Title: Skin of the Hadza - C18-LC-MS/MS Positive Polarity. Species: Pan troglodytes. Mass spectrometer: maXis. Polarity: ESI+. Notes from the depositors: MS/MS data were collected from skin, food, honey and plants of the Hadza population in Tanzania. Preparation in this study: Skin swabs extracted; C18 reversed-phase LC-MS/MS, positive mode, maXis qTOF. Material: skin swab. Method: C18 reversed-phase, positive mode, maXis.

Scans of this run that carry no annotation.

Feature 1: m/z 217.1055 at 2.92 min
# peak_mz | I
105.0333 | 88
109.1012 | 68
125.1344 | 77
130.9678 | 90
155.1422 | 79
157.0847 | 85
158.0856 | 71
159.0344 | 107
159.0720 | 66
160.9961 | 88
162.0776 | 115
171.0005 | 104
172.0916 | 90
183.0696 | 77
191.0144 | 96
192.9951 | 66
199.9564 | 87
201.0092 | 71
204.0565 | 102
206.1151 | 74
215.0994 | 85
217.1066 | 999

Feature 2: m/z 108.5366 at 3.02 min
# peak_mz | I
86.0050 | 970
87.0054 | 470
95.0384 | 279
97.0277 | 250
97.0473 | 602
97.9857 | 676
98.0113 | 999

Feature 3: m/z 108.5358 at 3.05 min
# peak_mz | I
86.0031 | 999
98.0172 | 939
107.0134 | 879

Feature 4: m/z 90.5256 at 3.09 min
# peak_mz | I
79.0179 | 403
85.5208 | 273
88.0233 | 999

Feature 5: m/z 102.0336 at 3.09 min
# peak_mz | I
79.0179 | 693
84.9573 | 156
88.0226 | 999
89.0199 | 140
90.8923 | 40
90.9473 | 48
92.0828 | 71
97.0283 | 354
100.0323 | 230

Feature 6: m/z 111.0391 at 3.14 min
# peak_mz | I
75.9098 | 59
77.9957 | 773
87.0061 | 999
88.0223 | 820
96.0102 | 678
97.0270 | 701
99.0146 | 725
101.0981 | 428

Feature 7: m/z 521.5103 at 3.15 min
# peak_mz | I
95.0153 | 428
98.9872 | 495
143.9929 | 445
167.0557 | 579
198.0963 | 411
207.0548 | 453
254.0956 | 470
273.1808 | 437
321.8788 | 621
335.1683 | 437
394.4658 | 420
406.9743 | 487
423.2332 | 437
426.3680 | 453
433.9345 | 462
445.8057 | 386
448.2059 | 487
458.4669 | 571
491.8145 | 437
498.4903 | 999
507.4393 | 453
507.4958 | 688

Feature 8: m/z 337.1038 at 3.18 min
# peak_mz | I
86.0769 | 244
139.1457 | 175
151.0922 | 193
160.9828 | 222
162.0036 | 168
185.1082 | 226
201.0112 | 147
203.1423 | 236
222.0766 | 154
238.9384 | 240
239.9937 | 204
240.1139 | 161
243.1239 | 215
256.2548 | 175
297.1297 | 161
302.9359 | 150
312.9135 | 158
325.0141 | 143
332.0555 | 183
335.1167 | 190
335.2167 | 197
337.1042 | 999

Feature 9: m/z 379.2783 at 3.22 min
# peak_mz | I
123.0807 | 434
159.0621 | 594
161.0611 | 386
163.0327 | 415
165.1184 | 490
189.0048 | 405
192.1364 | 386
202.0047 | 424
215.0199 | 462
229.0759 | 659
232.0691 | 415
284.8866 | 490
313.2161 | 500
316.9747 | 386
319.1376 | 415
320.1506 | 424
321.1511 | 424
328.9616 | 509
343.8608 | 556
351.1621 | 575
355.1922 | 471
379.2818 | 999

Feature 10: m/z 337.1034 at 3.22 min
# peak_mz | I
81.0700 | 99
100.1108 | 116
114.9673 | 72
135.0394 | 85
154.0563 | 108
171.1374 | 79
172.0987 | 72
184.9919 | 104
238.8954 | 87
239.0275 | 130
264.0114 | 131
265.1304 | 75
268.3124 | 149
273.9234 | 124
277.9592 | 89
286.0824 | 124
290.9521 | 95
312.0805 | 99
319.2866 | 75
331.2155 | 108
335.2295 | 126
337.1046 | 999

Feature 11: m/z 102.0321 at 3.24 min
# peak_mz | I
79.0155 | 166
84.9562 | 716
88.0234 | 999
89.0216 | 477
97.0297 | 372
100.0310 | 372

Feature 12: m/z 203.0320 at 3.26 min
# peak_mz | I
97.9917 | 483
106.0407 | 746
119.9533 | 461
128.0689 | 450
134.9632 | 417
143.9949 | 615
144.9953 | 571
147.0337 | 66
162.0047 | 955
162.9413 | 187
163.0098 | 659
163.0606 | 154
163.9962 | 659
166.9733 | 318
169.0219 | 768
179.9751 | 582
180.0156 | 999
185.0947 | 692
186.0047 | 604
191.9904 | 714
194.9466 | 692
200.0991 | 428

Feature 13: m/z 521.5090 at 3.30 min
# peak_mz | I
105.0379 | 323
159.0665 | 446
224.8348 | 307
261.1411 | 346
266.2130 | 584
274.9117 | 300
306.3576 | 384
307.1585 | 346
318.1794 | 377
337.0925 | 353
368.9601 | 353
370.8988 | 369
376.4600 | 438
395.4808 | 999
461.2248 | 377
472.2636 | 300
476.8198 | 323
480.9269 | 346
498.4894 | 569
498.5742 | 415
505.1750 | 292
507.4790 | 292

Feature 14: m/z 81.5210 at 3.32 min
# peak_mz | I
79.0167 | 999
79.4334 | 388
79.6373 | 121

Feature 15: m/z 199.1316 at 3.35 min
# peak_mz | I
105.0319 | 58
106.9950 | 245
115.9588 | 294
132.1213 | 205
140.0291 | 138
141.9413 | 192
156.1375 | 201
156.1588 | 263
157.9502 | 259
157.9945 | 281
159.0040 | 165
159.0992 | 49
159.9681 | 464
170.0551 | 250
174.9761 | 223
180.9207 | 187
180.9448 | 196
183.1470 | 731
185.9887 | 232
187.1156 | 192
193.9792 | 161
199.1329 | 999

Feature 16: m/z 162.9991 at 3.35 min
# peak_mz | I
101.9656 | 504
107.0732 | 466
117.0640 | 640
130.9971 | 388
134.0641 | 514
136.1045 | 495
138.9865 | 805
139.0521 | 388
139.9803 | 999
140.0738 | 562
141.1583 | 281
144.0000 | 398
144.9822 | 291
147.9804 | 659
149.9776 | 369
150.0653 | 601
155.9352 | 252
159.9933 | 398
161.0588 | 592
163.0015 | 689

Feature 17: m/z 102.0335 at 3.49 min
# peak_mz | I
79.0190 | 451
83.9613 | 34
88.0234 | 999
89.9545 | 43
90.8638 | 62
91.0255 | 241
91.0477 | 37
97.0287 | 216
100.0334 | 189

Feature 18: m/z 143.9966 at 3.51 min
# peak_mz | I
83.0232 | 380
84.9590 | 999
86.0896 | 70
102.9719 | 426
119.0011 | 294
121.0289 | 472
121.9653 | 542
122.0205 | 465
125.9831 | 364
125.9874 | 372
138.0406 | 395
143.9931 | 666

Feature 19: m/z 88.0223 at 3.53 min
# peak_mz | I
79.2985 | 999

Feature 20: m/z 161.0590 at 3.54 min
# peak_mz | I
78.9501 | 638
84.9571 | 527
95.0151 | 305
101.9473 | 624
119.9793 | 583
121.9670 | 541
128.0507 | 916
132.0570 | 680
133.0688 | 680
134.0131 | 597
137.9885 | 999
138.9873 | 513
139.9839 | 597
140.0288 | 611
141.9543 | 694
150.0747 | 569

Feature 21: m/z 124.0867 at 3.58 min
# peak_mz | I
84.9589 | 108
95.0480 | 133
95.0868 | 161
100.0361 | 265
103.9666 | 52
105.8830 | 17
106.0119 | 210
114.0312 | 220
124.0873 | 999

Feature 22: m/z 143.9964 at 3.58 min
# peak_mz | I
98.9741 | 337
101.9513 | 630
115.9671 | 532
121.9670 | 576
122.0188 | 456
123.0387 | 532
124.0198 | 532
125.0359 | 793
125.9907 | 608
127.0784 | 695
134.0131 | 608
143.9972 | 999

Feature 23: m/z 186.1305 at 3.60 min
# peak_mz | I
75.0236 | 158
83.0873 | 158
84.9626 | 168
99.9696 | 189
119.9727 | 155
121.0662 | 174
127.0930 | 305
139.0448 | 152
143.9915 | 222
145.1051 | 524
145.9579 | 149
146.1033 | 140
146.9588 | 149
161.9731 | 219
162.0101 | 143
163.1142 | 999
165.1259 | 198
166.0341 | 204
167.1427 | 155
174.0000 | 149
181.1285 | 192
186.1303 | 332

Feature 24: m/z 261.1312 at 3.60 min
# peak_mz | I
101.0619 | 186
143.9939 | 161
162.0025 | 212
172.0986 | 151
173.0388 | 107
178.9973 | 140
190.1242 | 120
201.9283 | 102
202.0639 | 95
202.9806 | 125
203.0328 | 92
204.0385 | 110
211.1077 | 143
216.1056 | 89
219.0794 | 92
221.9995 | 120
225.1387 | 138
226.1387 | 115
228.9613 | 156
251.0994 | 174
256.9521 | 115
261.1301 | 999

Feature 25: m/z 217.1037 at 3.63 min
# peak_mz | I
106.0344 | 67
130.9671 | 59
166.9832 | 96
169.9975 | 78
172.0959 | 29
172.1246 | 19
174.9926 | 86
175.9539 | 86
178.0117 | 101
188.1008 | 88
193.0051 | 65
195.0128 | 86
200.9912 | 109
202.1316 | 98
212.9575 | 113
217.1067 | 999

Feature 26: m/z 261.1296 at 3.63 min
# peak_mz | I
123.0430 | 185
144.0019 | 156
155.0720 | 29
162.0033 | 139
178.9945 | 130
180.0121 | 70
186.1101 | 84
188.0054 | 136
201.9846 | 139
203.0417 | 162
215.9622 | 93
229.0213 | 177
229.1086 | 125
236.9752 | 116
237.1007 | 133
238.0323 | 107
241.8820 | 58
246.1524 | 127
253.9649 | 110
261.1296 | 999

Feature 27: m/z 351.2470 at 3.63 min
# peak_mz | I
98.9840 | 261
132.9564 | 220
145.0129 | 256
155.1438 | 235
161.0558 | 267
179.0665 | 330
180.0227 | 241
180.0692 | 267
187.0334 | 225
200.1634 | 261
202.9011 | 288
202.9804 | 288
210.0199 | 256
216.0587 | 272
224.0331 | 314
235.0327 | 319
245.1303 | 350
294.9365 | 225
313.1734 | 261
318.8246 | 282
349.1808 | 230
351.2466 | 999

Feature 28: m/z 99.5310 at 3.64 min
# peak_mz | I
74.9375 | 999
87.0043 | 898
88.0225 | 984
96.8671 | 130
97.0276 | 912
98.0191 | 709

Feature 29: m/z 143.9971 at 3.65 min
# peak_mz | I
82.0251 | 440
84.9592 | 972
86.0639 | 477
100.9879 | 376
103.9544 | 312
104.0073 | 440
116.9970 | 321
121.9648 | 596
122.0174 | 806
125.9870 | 440
133.9440 | 449
143.9996 | 999

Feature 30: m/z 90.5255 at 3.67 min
# peak_mz | I
79.0183 | 420
81.0325 | 173
87.0017 | 128
87.9650 | 185
88.0234 | 999
89.0217 | 367

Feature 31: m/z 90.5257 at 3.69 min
# peak_mz | I
79.0210 | 829
87.8662 | 377
88.0225 | 999
88.5257 | 754

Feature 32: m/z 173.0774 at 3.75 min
# peak_mz | I
87.0423 | 196
101.0199 | 200
109.1026 | 186
114.0900 | 180
128.0124 | 17
131.9267 | 129
132.0044 | 203
133.9486 | 173
135.9649 | 115
149.9424 | 173
150.0128 | 423
154.0832 | 217
163.0705 | 173
168.9234 | 112
173.0787 | 999

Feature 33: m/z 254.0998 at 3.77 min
# peak_mz | I
133.0872 | 162
136.9893 | 212
151.0994 | 220
170.9867 | 166
172.0958 | 810
173.1016 | 162
174.1810 | 81
175.1190 | 112
182.9853 | 131
185.0404 | 127
195.0269 | 66
195.0602 | 193
195.1051 | 204
195.1268 | 243
213.0128 | 81
213.0708 | 77
214.1198 | 274
221.0437 | 69
222.9633 | 62
224.1196 | 158
239.1481 | 154
254.0994 | 999

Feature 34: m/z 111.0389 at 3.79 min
# peak_mz | I
79.0156 | 483
87.0026 | 459
88.0215 | 999
97.0287 | 631
98.9406 | 237
98.9604 | 279
99.0116 | 508
100.9521 | 82
109.0302 | 410

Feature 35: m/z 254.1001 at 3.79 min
# peak_mz | I
87.0434 | 676
101.0600 | 585
128.9795 | 454
131.0060 | 636
135.0533 | 394
152.9736 | 494
162.1226 | 434
172.0962 | 949
173.0966 | 444
185.0135 | 474
190.0038 | 494
193.2210 | 424
211.9957 | 525
214.1229 | 807
216.8722 | 504
228.9435 | 454
233.0227 | 575
235.0483 | 515
237.2175 | 414
238.1831 | 555
239.1474 | 999
254.0967 | 575

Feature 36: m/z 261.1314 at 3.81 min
# peak_mz | I
101.0639 | 95
117.0681 | 88
136.9288 | 109
159.0161 | 91
162.0070 | 113
173.9974 | 118
179.0240 | 84
180.0176 | 129
183.0230 | 89
186.0262 | 107
190.9954 | 93
201.0196 | 88
202.9155 | 77
203.0401 | 75
206.0742 | 102
221.0429 | 88
236.9081 | 73
236.9846 | 98
240.0398 | 86
244.1168 | 170
245.1368 | 93
261.1302 | 999

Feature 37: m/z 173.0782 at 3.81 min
# peak_mz | I
84.9600 | 240
97.9876 | 245
109.1036 | 301
114.0885 | 190
115.0312 | 250
131.9291 | 250
132.0054 | 513
132.0319 | 102
132.0548 | 88
132.1622 | 46
134.0684 | 231
143.9925 | 194
148.9734 | 190
149.0632 | 305
150.0118 | 190
152.9748 | 180
153.1199 | 217
153.9624 | 282
155.1043 | 208
169.9562 | 180
170.0676 | 199
173.0768 | 999

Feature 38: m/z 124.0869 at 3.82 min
# peak_mz | I
111.0426 | 307
114.0227 | 555
122.0219 | 312
124.0853 | 999

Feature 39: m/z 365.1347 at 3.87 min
# peak_mz | I
114.0694 | 421
133.0894 | 377
171.1374 | 438
172.1037 | 526
173.0728 | 561
186.9873 | 377
187.0933 | 447
211.0123 | 386
220.9371 | 368
222.0082 | 482
226.9320 | 386
243.1236 | 447
254.0939 | 359
257.0858 | 430
280.9469 | 464
294.8410 | 412
311.9537 | 526
322.0027 | 386
324.1146 | 456
328.0387 | 639
343.9451 | 368
365.1310 | 999

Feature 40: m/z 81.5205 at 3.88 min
# peak_mz | I
76.7015 | 33
79.0203 | 999

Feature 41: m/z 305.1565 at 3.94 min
# peak_mz | I
143.9901 | 474
153.0077 | 311
157.0740 | 281
160.9852 | 229
178.9428 | 503
200.9462 | 281
202.1006 | 259
213.0098 | 296
217.9566 | 311
223.1057 | 318
235.0267 | 311
238.8614 | 333
239.0212 | 311
241.1777 | 481
249.1436 | 266
260.8741 | 481
261.0572 | 289
262.0443 | 385
262.9269 | 363
264.0403 | 252
284.0829 | 518
305.1547 | 999

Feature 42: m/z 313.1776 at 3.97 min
# peak_mz | I
85.0361 | 519
109.1050 | 689
123.0795 | 430
125.0317 | 609
136.0533 | 509
145.0947 | 430
149.0591 | 599
162.0316 | 440
181.0811 | 589
197.0091 | 470
210.0204 | 480
215.0346 | 509
230.1214 | 470
233.0380 | 460
255.0947 | 579
267.0116 | 539
271.0497 | 999
281.0241 | 679
288.9212 | 430
292.1610 | 509
311.2349 | 509
313.1794 | 500

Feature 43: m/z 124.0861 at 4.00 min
# peak_mz | I
113.0357 | 170
124.0871 | 999

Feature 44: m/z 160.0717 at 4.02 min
# peak_mz | I
87.0444 | 634
100.0851 | 290
113.9635 | 569
115.9994 | 398
133.0623 | 999
141.0898 | 376
141.9720 | 687
143.9975 | 440

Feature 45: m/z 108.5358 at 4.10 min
# peak_mz | I
89.5044 | 302
94.1123 | 325
95.3333 | 186
97.0277 | 674
97.2099 | 256
98.5108 | 999

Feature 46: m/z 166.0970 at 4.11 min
# peak_mz | I
84.9628 | 477
100.9900 | 488
102.9697 | 577
102.9838 | 477
108.0132 | 500
113.9612 | 500
122.0967 | 644
124.0871 | 966
125.9864 | 999
126.1099 | 278
126.9463 | 655
138.9863 | 400
141.9908 | 555
143.9926 | 444
149.9652 | 644
162.0032 | 588
166.0986 | 821

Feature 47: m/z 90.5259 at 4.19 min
# peak_mz | I
75.3808 | 45
78.7738 | 675
79.0157 | 999
79.5220 | 612
83.3433 | 306
85.5209 | 693
88.0215 | 675
88.5236 | 486
90.5232 | 405

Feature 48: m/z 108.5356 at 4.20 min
# peak_mz | I
87.5238 | 411
95.2365 | 420
97.0289 | 709
98.5102 | 999

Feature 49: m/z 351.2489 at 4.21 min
# peak_mz | I
86.0605 | 336
120.0625 | 328
132.9845 | 336
154.1234 | 447
161.0590 | 291
179.0751 | 447
215.0642 | 477
237.0987 | 291
239.2650 | 313
243.0502 | 403
253.1397 | 522
273.9539 | 432
278.0131 | 447
282.0087 | 291
293.1071 | 298
307.1146 | 425
313.1729 | 395
329.1933 | 440
329.9477 | 336
331.1927 | 298
349.1714 | 410
351.2494 | 999

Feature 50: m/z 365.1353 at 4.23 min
# peak_mz | I
105.0318 | 182
115.0719 | 166
128.0937 | 299
172.0909 | 174
173.1097 | 295
177.1193 | 178
189.0459 | 206
194.9855 | 210
203.9991 | 162
220.2230 | 198
224.9481 | 235
243.1148 | 174
251.0840 | 154
255.1709 | 194
306.1154 | 230
315.0769 | 166
318.9389 | 182
321.1191 | 178
325.2043 | 166
349.2548 | 154
357.2276 | 166
365.1342 | 999

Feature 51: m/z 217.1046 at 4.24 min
# peak_mz | I
88.9505 | 116
105.0339 | 84
114.0867 | 89
127.1146 | 145
135.9700 | 81
157.0644 | 125
166.0601 | 125
170.0524 | 165
172.9477 | 157
173.0994 | 121
174.9931 | 140
177.9769 | 113
187.1020 | 101
187.1210 | 135
188.0578 | 93
189.9218 | 133
191.1348 | 322
194.9440 | 69
194.9677 | 86
195.9725 | 116
213.0017 | 118
217.1046 | 999

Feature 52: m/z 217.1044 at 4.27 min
# peak_mz | I
81.9856 | 10
97.9898 | 97
105.0339 | 87
112.1181 | 120
145.0947 | 89
154.9957 | 93
156.0072 | 149
161.0612 | 118
169.9902 | 93
170.1483 | 70
171.9868 | 52
175.9597 | 116
193.0029 | 129
194.9856 | 68
197.1208 | 66
197.1404 | 33
198.1606 | 112
199.1610 | 114
215.0230 | 201
217.1043 | 999

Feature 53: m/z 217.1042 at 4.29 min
# peak_mz | I
97.9463 | 17
105.0357 | 142
111.0175 | 17
158.0224 | 183
158.0824 | 166
175.0796 | 64
176.0253 | 146
176.9392 | 234
177.1006 | 213
188.0689 | 186
194.9353 | 135
194.9687 | 95
199.0905 | 119
207.1402 | 196
217.1044 | 999

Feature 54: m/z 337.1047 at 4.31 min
# peak_mz | I
168.0129 | 142
186.1160 | 167
210.9203 | 117
232.0193 | 128
233.1048 | 89
240.0648 | 111
240.9158 | 128
252.1501 | 125
261.1605 | 170
272.1399 | 89
288.0770 | 142
294.8962 | 83
309.1305 | 131
312.1054 | 142
316.1684 | 86
320.0868 | 145
321.2190 | 117
331.2159 | 70
332.9948 | 92
335.1689 | 189
335.2262 | 92
337.1044 | 999

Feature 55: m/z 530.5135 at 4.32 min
# peak_mz | I
89.0611 | 331
117.0941 | 410
124.0798 | 314
125.0962 | 258
188.1067 | 354
221.1327 | 342
256.9653 | 258
260.9935 | 337
262.1060 | 404
266.9434 | 387
279.8521 | 331
304.9326 | 258
315.0169 | 309
337.1064 | 999
337.2167 | 281
338.1078 | 539
340.3712 | 270
342.9178 | 348
428.1676 | 270
461.4257 | 264
519.0010 | 270
519.0297 | 253

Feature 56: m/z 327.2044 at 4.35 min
# peak_mz | I
97.1005 | 120
129.9957 | 122
136.0444 | 130
136.0746 | 105
214.1201 | 999
215.1266 | 316
216.1123 | 110
216.1319 | 115
222.9464 | 164
229.1097 | 125
232.1327 | 110
233.0629 | 142
234.0595 | 110
238.9607 | 164
268.0952 | 122
268.1603 | 145
276.1269 | 182
280.0923 | 127
285.2874 | 192
302.0862 | 150
306.7657 | 102
315.6779 | 132

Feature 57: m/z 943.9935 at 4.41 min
# peak_mz | I
161.0589 | 248
225.1006 | 236
226.1189 | 313
229.2057 | 349
243.0873 | 378
249.1475 | 266
270.1236 | 390
351.2447 | 219
448.0293 | 384
473.1418 | 343
586.7021 | 207
587.6849 | 278
611.3179 | 438
632.8484 | 242
693.8815 | 301
694.2272 | 236
740.3770 | 230
743.1548 | 219
799.7812 | 201
810.9359 | 301
843.6038 | 248
943.9954 | 999

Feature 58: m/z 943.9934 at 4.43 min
# peak_mz | I
275.9546 | 274
343.9423 | 355
347.7914 | 230
493.1424 | 216
600.7797 | 221
603.0040 | 288
605.0856 | 245
609.0829 | 211
614.6204 | 303
649.7140 | 230
650.2108 | 327
654.0389 | 274
660.0883 | 202
682.8849 | 226
690.3975 | 197
693.0119 | 269
699.8064 | 293
700.9113 | 322
704.8910 | 216
747.9315 | 221
842.2467 | 240
943.9906 | 999

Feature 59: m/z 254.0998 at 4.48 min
# peak_mz | I
87.0443 | 214
97.0648 | 231
101.0060 | 275
102.0618 | 279
139.1644 | 218
140.0688 | 205
152.9773 | 362
172.0972 | 279
173.1043 | 218
181.0942 | 314
183.0688 | 179
190.0859 | 205
211.9898 | 175
214.1195 | 327
219.1266 | 262
220.9905 | 231
226.0107 | 222
235.1031 | 222
235.1458 | 209
239.1412 | 205
251.0617 | 188
254.1019 | 999

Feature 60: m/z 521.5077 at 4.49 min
# peak_mz | I
161.0534 | 459
177.1085 | 330
196.9810 | 338
227.9397 | 467
242.9472 | 427
247.1206 | 435
283.3047 | 548
314.9001 | 354
345.1928 | 379
378.7855 | 443
395.4843 | 362
428.1712 | 354
428.9985 | 338
451.4476 | 379
453.9392 | 346
463.6914 | 564
480.0723 | 354
483.9571 | 419
491.7473 | 387
498.4995 | 999
507.5070 | 894
508.5002 | 435

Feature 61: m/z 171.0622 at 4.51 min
# peak_mz | I
87.0460 | 379
114.0931 | 451
137.1335 | 387
137.8843 | 427
140.0522 | 540
141.9456 | 314
145.0033 | 379
151.9730 | 226
158.0197 | 556
161.0381 | 435
165.8727 | 185
168.0718 | 411
171.0596 | 999

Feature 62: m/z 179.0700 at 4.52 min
# peak_mz | I
111.9644 | 156
121.1036 | 306
132.0024 | 238
133.0610 | 326
136.0696 | 238
139.0379 | 394
148.0335 | 177
155.9674 | 150
160.9628 | 333
161.0610 | 999
161.1242 | 88
162.0467 | 462
162.0672 | 326
162.9997 | 326
163.1343 | 326
163.1521 | 82
172.0988 | 320
179.0687 | 646

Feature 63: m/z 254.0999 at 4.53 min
# peak_mz | I
87.0406 | 602
109.0634 | 291
109.1029 | 364
136.0046 | 331
136.0394 | 370
172.0954 | 999
173.1054 | 476
189.1224 | 258
194.0123 | 278
194.0827 | 298
211.0705 | 284
211.1283 | 404
213.9717 | 265
214.1183 | 384
215.1250 | 284
217.0129 | 311
235.0881 | 430
235.2009 | 390
237.1411 | 404
239.1520 | 661
248.0187 | 318
254.1015 | 946
